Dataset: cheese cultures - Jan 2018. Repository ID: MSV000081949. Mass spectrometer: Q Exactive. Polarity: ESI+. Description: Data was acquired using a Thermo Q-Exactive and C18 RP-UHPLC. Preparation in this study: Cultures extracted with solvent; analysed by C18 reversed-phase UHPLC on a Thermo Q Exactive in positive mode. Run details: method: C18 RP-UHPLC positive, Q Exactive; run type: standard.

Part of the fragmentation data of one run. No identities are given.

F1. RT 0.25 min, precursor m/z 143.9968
56.9652 2
70.0129 3
79.0180 14
84.9598 100
88.0232 7
97.0076 8
102.0219 16
102.9703 18
116.9721 3
120.0238 26
120.0323 5
120.9808 6
121.9662 2
122.0192 65

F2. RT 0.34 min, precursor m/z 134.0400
56.9652 11
74.9378 16
75.9357 14
78.9972 8
84.9598 50
92.8998 9
97.0077 37
102.0132 10
102.9703 10
111.0233 73
115.9641 14
116.9622 11
120.0236 100
134.0392 45

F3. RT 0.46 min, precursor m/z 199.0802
74.0967 72
95.0216 13
100.0756 25
116.9623 8
124.0480 4
128.9511 5
134.9724 3
138.0274 100
139.0480 7
146.9618 4
174.9853 4
176.9809 37
194.9918 3
199.0800 42

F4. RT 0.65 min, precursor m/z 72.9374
53.0391 3
55.0548 100
55.9349 6
56.0501 3
56.0581 8
57.0578 31
72.9374 36

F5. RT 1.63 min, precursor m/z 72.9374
53.0392 3
55.0548 100
55.9350 5
56.0499 3
56.0581 6
57.0579 32
60.9582 2
72.9375 37

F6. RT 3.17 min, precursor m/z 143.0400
56.9653 3
60.9868 3
70.0129 4
72.9374 2
78.9972 4
79.0181 22
84.9598 82
88.0232 10
97.0077 19
102.0131 8
102.9703 15
120.0236 100
120.9809 4
143.0409 3

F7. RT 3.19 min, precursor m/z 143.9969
56.9653 5
70.0129 4
78.9973 4
79.0181 31
84.9598 100
88.0233 15
97.0077 15
102.0130 4
102.9703 18
104.0085 2
120.0236 49
120.9809 5
121.9661 4
122.0193 75

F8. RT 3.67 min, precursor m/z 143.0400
56.9653 8
60.9581 3
70.0129 19
78.9973 4
79.0181 100
84.9599 53
88.0233 43
97.0077 15
102.0131 6
102.9703 10
120.0237 74
120.9808 4
143.0401 3

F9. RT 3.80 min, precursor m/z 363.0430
84.9599 7
180.0449 2
208.0397 23
226.0502 9
271.0854 2
317.0372 6
323.0535 3
335.0486 38
353.0595 100
354.0635 3
363.0440 38

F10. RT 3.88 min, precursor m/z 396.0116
77.9750 3
92.9661 2
160.8166 2
272.0024 5
290.0110 4
294.6883 3
308.9779 3
325.7452 3
326.9904 15
345.0002 100
346.0012 5
363.0101 22
368.0094 3

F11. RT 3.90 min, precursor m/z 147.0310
64.9276 9
78.9971 3
88.9527 14
97.0077 25
118.0653 11
120.0237 9
122.0195 27
123.0231 16
123.9646 58
124.0151 100
128.9511 19
130.0083 5
142.0256 10
147.0307 4

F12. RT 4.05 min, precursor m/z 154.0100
71.9522 7
72.9374 54
90.9478 16
108.9585 3
111.9684 3
113.9638 100
131.9744 41

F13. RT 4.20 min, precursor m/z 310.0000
57.8932 2
65.0541 2
70.0657 3
89.8764 2
97.9314 2
238.0863 13
282.0765 16
286.9319 2
294.6827 3
310.0023 100

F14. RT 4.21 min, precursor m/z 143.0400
56.9653 6
60.9582 7
60.9868 2
70.0129 11
78.9974 5
79.0181 64
84.9599 62
88.0233 33
97.0077 20
102.0130 8
102.9704 11
120.0237 100
120.9809 4
143.0407 5

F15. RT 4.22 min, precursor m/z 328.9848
108.0443 26
132.0134 14
156.0113 62
234.2510 6
287.0175 29
328.9850 100

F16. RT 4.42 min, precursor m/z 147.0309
64.9277 10
64.9552 8
84.0446 4
88.9527 8
97.0075 16
105.9540 4
118.0653 11
120.0235 4
122.0193 23
123.0234 14
123.9644 47
124.0149 100
130.0081 4
142.0254 8

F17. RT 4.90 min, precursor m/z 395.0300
349.0286 8
352.0167 2
355.0450 25
367.0385 81
368.0414 6
370.0255 6
385.0490 100
386.0519 9
390.0551 8

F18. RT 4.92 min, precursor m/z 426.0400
70.0654 4
72.0810 4
108.0444 22
116.0278 7
156.0114 100
156.0806 6
157.0151 2
183.0919 5
311.0167 3
329.0261 32
367.0378 4
385.0500 5
426.0366 5

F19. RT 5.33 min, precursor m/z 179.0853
56.9653 51
58.0655 1
97.9913 27
116.0019 19
119.0491 3
134.0123 3
139.0179 2
155.9746 2
179.0853 100

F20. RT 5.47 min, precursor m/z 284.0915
67.9128 4
70.0656 11
80.9483 5
100.8572 4
106.9032 4
108.0445 7
156.0116 28
168.9174 5
183.1501 5
212.2616 4
260.9341 5
284.0919 100

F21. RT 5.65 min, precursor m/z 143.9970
56.9653 11
60.9582 3
62.9295 2
70.0129 22
79.0181 100
84.9599 18
88.0233 46
97.0077 2
97.0284 2
102.9703 4
120.0237 5
121.9663 17
122.0194 21

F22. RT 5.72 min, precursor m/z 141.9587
56.9428 2
56.9653 9
58.9612 2
59.9307 2
60.9581 5
70.0129 17
72.9374 5
79.0181 100
88.0233 46
90.9478 3
113.9636 6
118.9675 12
120.0236 5
131.9743 2

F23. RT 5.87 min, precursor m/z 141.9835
56.9653 8
59.9307 2
60.9581 3
70.0129 18
72.9375 5
79.0181 100
88.0233 49
97.0285 2
113.9639 4
118.9674 10
120.0238 2

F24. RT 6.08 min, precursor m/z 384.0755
104.9450 3
156.1931 3
162.1250 3
252.0631 4
272.1075 3
292.0868 4
298.0753 6
316.0853 36
328.0866 15
334.0984 4
346.0959 17
384.0759 100

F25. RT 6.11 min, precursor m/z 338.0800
80.9481 8
84.9600 10
158.9281 7
214.9182 9
232.9286 55
250.9387 27
275.1035 7
338.0768 100

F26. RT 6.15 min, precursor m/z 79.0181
52.0186 1
53.0025 1
56.9652 8
61.0111 23
62.0188 7
62.9903 2
63.9981 66
67.5102 2
79.0214 100

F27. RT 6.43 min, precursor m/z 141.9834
56.9653 10
59.9307 2
60.9581 4
70.0129 20
72.9374 3
79.0181 100
88.0233 46
113.9637 3
118.9674 15

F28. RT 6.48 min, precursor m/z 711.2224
276.0907 4
298.0745 2
316.0856 14
328.0860 3
334.0964 3
346.0965 2
370.0597 6
398.0913 100
399.0944 10
416.1019 23
417.1055 3
439.1178 4

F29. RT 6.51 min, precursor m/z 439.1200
258.0799 3
276.0908 9
298.0751 5
316.0856 28
328.0855 5
334.0960 8
346.0962 4
360.0760 4
370.0603 9
388.0706 3
398.0913 100
399.0947 11
416.1019 27
439.1176 4

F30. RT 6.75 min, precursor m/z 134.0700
71.0295 35
80.0347 4
89.0021 6
90.0008 70
91.0007 25
93.0445 3
98.0073 5
99.0060 41
100.0058 11
101.0109 4
107.0491 4
115.9639 3
119.9572 11
134.0712 100
